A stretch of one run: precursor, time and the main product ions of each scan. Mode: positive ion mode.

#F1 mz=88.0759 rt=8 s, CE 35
Peak m/z  Abundance
88.076  1000
77.070  13
70.066  272
56.087  11

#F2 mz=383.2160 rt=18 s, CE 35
Peak m/z  Abundance
216.899  60
197.131  58
193.133  1000
145.087  95

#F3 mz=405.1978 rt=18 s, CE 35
Peak m/z  Abundance
405.198  1000
368.854  319
335.158  572
214.951  240
178.960  256
146.983  235
96.110  232

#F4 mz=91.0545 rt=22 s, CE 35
Peak m/z  Abundance
91.055  1000
76.005  29
73.085  43
65.039  131

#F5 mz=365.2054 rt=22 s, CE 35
Peak m/z  Abundance
342.292  68
316.043  66
200.891  55
193.133  1000
165.138  65
143.096  57
100.046  58
96.969  53
89.076  72
60.907  50

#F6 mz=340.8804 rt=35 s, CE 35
Peak m/z  Abundance
128.953  1000

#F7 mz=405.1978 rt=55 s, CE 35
Peak m/z  Abundance
405.198  1000
335.161  920
214.886  491
128.954  655
67.097  459

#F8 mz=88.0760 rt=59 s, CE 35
Peak m/z  Abundance
88.076  1000
70.066  233

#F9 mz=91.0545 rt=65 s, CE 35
Peak m/z  Abundance
91.055  1000
65.039  120
61.547  35
61.129  35
59.177  35
58.555  39
57.259  36

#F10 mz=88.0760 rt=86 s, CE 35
Peak m/z  Abundance
88.076  1000
70.066  238
58.786  13
51.366  11

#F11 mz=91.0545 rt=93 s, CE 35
Peak m/z  Abundance
91.055  1000
78.017  33
74.076  36
73.085  43
65.039  97

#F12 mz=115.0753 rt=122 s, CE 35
Peak m/z  Abundance
99.026  50
70.066  1000

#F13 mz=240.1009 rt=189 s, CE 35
Peak m/z  Abundance
240.101  1000
194.136  19
163.802  6

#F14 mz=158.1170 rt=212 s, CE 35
Peak m/z  Abundance
158.153  8
158.117  1000
158.096  7

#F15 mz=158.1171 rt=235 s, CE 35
Peak m/z  Abundance
158.117  1000
58.066  6

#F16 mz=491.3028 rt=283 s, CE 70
Peak m/z  Abundance
140.068  1000
114.089  80
74.097  308

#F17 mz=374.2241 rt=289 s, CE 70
Peak m/z  Abundance
140.068  1000
114.089  136
74.097  607

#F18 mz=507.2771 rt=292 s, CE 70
Peak m/z  Abundance
156.042  1000
130.063  226
98.988  51
74.097  54

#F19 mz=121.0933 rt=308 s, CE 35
Peak m/z  Abundance
121.094  1000
116.582  317
99.940  244
95.366  264
93.070  293
71.169  250
69.406  240
68.848  266
52.634  240
52.626  209

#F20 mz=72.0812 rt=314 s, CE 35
Peak m/z  Abundance
72.081  1000
57.058  241
56.050  22

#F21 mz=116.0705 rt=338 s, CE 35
Peak m/z  Abundance
116.071  308
70.066  1000

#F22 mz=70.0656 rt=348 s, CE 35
Peak m/z  Abundance
70.066  1000
68.050  16

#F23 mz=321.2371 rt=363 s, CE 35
Peak m/z  Abundance
160.133  1000
101.060  52

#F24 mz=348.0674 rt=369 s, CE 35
Peak m/z  Abundance
322.647  596
273.744  600
250.583  549
219.936  596
136.062  1000
71.537  524
52.870  473

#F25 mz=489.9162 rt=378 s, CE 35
Peak m/z  Abundance
201.933  1000

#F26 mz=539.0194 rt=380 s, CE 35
Peak m/z  Abundance
163.978  1000

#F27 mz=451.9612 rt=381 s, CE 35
Peak m/z  Abundance
201.933  1000

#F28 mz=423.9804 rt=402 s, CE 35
Peak m/z  Abundance
156.885  1000

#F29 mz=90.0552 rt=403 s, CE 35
Peak m/z  Abundance
90.055  262
72.081  1000
70.066  70

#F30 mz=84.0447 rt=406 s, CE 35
Peak m/z  Abundance
84.045  1000
56.050  57

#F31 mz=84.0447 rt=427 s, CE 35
Peak m/z  Abundance
84.045  1000
56.050  182

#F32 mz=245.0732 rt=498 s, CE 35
Peak m/z  Abundance
245.074  1000
231.891  160
98.984  200
87.044  209
85.029  288

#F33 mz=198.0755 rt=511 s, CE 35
Peak m/z  Abundance
114.909  868
95.061  1000
94.922  901
53.013  763

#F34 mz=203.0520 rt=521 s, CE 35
Peak m/z  Abundance
203.052  1000
186.941  85
146.814  88

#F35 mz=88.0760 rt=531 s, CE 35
Peak m/z  Abundance
72.081  1000
70.066  57
67.018  48
56.980  45

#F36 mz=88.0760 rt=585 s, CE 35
Peak m/z  Abundance
72.081  1000
71.106  44
70.066  88
58.073  50

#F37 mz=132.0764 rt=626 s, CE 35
Peak m/z  Abundance
132.077  890
90.055  1000
86.097  171
86.060  198
69.070  96

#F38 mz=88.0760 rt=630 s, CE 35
Peak m/z  Abundance
88.076  1000
70.066  261
68.050  16
59.086  11

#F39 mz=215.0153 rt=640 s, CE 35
Peak m/z  Abundance
215.016  1000
210.105  63
196.105  63
170.790  64
160.876  61

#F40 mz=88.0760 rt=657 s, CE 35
Peak m/z  Abundance
88.076  1000
70.066  246

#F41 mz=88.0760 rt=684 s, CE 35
Peak m/z  Abundance
88.076  1000
70.066  264

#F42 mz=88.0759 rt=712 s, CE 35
Peak m/z  Abundance
88.076  1000
70.066  264

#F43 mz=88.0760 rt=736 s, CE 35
Peak m/z  Abundance
88.076  1000
70.066  253
55.936  12

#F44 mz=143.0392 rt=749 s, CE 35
Peak m/z  Abundance
143.039  567
120.023  1000
97.008  142

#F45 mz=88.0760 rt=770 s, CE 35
Peak m/z  Abundance
88.076  1000
70.066  269
63.886  11

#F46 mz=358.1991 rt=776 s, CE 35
Peak m/z  Abundance
212.095  1000

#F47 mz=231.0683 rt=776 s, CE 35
Peak m/z  Abundance
191.076  530
189.061  77
174.176  48
67.043  42
62.982  1000

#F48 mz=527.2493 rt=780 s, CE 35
Peak m/z  Abundance
191.076  1000

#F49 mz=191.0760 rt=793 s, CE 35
Peak m/z  Abundance
191.076  1000
163.059  23
154.126  20
130.086  56
90.083  17
84.081  85
64.010  16
57.960  17

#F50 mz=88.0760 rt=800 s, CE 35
Peak m/z  Abundance
88.076  1000
70.066  257

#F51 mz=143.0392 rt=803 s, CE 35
Peak m/z  Abundance
143.039  517
120.024  1000
102.013  47
97.008  153

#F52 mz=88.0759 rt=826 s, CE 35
Peak m/z  Abundance
88.076  1000
70.066  259

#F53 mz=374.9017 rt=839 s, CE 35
Peak m/z  Abundance
338.885  1000
189.214  860
144.111  726
59.016  551

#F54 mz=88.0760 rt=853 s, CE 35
Peak m/z  Abundance
88.076  1000
70.066  234
52.083  11

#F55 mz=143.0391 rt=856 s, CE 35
Peak m/z  Abundance
143.039  599
120.024  1000
97.008  197

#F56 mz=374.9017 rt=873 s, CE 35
Peak m/z  Abundance
198.051  954
156.157  811
110.927  911
91.236  1000
91.198  832
75.728  769
56.199  938
52.321  748

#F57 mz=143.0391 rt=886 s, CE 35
Peak m/z  Abundance
143.039  661
120.024  1000
102.013  98
97.008  135

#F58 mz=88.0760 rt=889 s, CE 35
Peak m/z  Abundance
88.076  1000
70.066  238

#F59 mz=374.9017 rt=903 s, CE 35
Peak m/z  Abundance
231.711  831
123.813  855
91.238  1000
79.468  720
78.159  768
51.052  631

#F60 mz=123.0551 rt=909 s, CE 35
Peak m/z  Abundance
123.055  1000
102.771  212
69.407  187
68.812  163
59.084  161
55.175  161

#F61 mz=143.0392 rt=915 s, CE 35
Peak m/z  Abundance
143.039  797
120.024  1000
97.008  144

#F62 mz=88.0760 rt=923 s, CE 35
Peak m/z  Abundance
88.076  1000
70.066  280

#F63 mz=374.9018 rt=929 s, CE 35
Peak m/z  Abundance
365.341  787
338.883  1000
258.218  708
248.831  785
145.942  666
111.109  624
54.037  490

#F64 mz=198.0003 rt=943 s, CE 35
Peak m/z  Abundance
198.000  1000
174.984  738
136.341  111
129.588  112
90.897  131
69.229  91

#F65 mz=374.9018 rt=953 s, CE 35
Peak m/z  Abundance
338.885  875
112.696  638
108.246  528
91.237  1000
80.810  497
78.844  576
78.300  622
76.851  555
55.805  437
51.761  462

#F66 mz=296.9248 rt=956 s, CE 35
Peak m/z  Abundance
296.926  255
278.915  1000
158.772  154
93.160  130
91.236  173
80.903  130
73.717  129
73.388  113
58.581  115
57.618  124

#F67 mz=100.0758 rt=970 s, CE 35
Peak m/z  Abundance
100.076  1000
83.086  50
75.104  28
72.045  40

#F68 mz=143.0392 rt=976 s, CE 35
Peak m/z  Abundance
143.039  667
120.024  1000
102.013  53
97.008  141

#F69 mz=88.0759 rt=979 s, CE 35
Peak m/z  Abundance
88.076  1000
70.066  268

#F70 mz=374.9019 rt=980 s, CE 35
Peak m/z  Abundance
144.033  733
121.680  965
99.697  756
91.236  1000
87.913  776
61.049  790
59.302  626
57.476  708
55.836  569

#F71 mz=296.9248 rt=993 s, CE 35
Peak m/z  Abundance
296.927  261
278.915  1000
52.938  108
50.963  104

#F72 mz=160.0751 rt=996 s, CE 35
Peak m/z  Abundance
103.039  1000
70.027  277
60.081  411
55.281  286
54.174  250

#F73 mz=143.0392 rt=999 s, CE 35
Peak m/z  Abundance
143.039  725
120.024  1000
102.013  73
97.008  143

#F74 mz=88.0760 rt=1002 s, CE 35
Peak m/z  Abundance
88.076  1000
70.945  12
70.066  231

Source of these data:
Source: Mus musculus
MS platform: Thermo Q Exactive Orbitrap
Study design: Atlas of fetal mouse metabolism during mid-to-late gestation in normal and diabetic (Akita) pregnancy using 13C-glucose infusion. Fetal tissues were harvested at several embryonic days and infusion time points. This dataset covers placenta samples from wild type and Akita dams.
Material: placenta
Genotype: wild type
Method: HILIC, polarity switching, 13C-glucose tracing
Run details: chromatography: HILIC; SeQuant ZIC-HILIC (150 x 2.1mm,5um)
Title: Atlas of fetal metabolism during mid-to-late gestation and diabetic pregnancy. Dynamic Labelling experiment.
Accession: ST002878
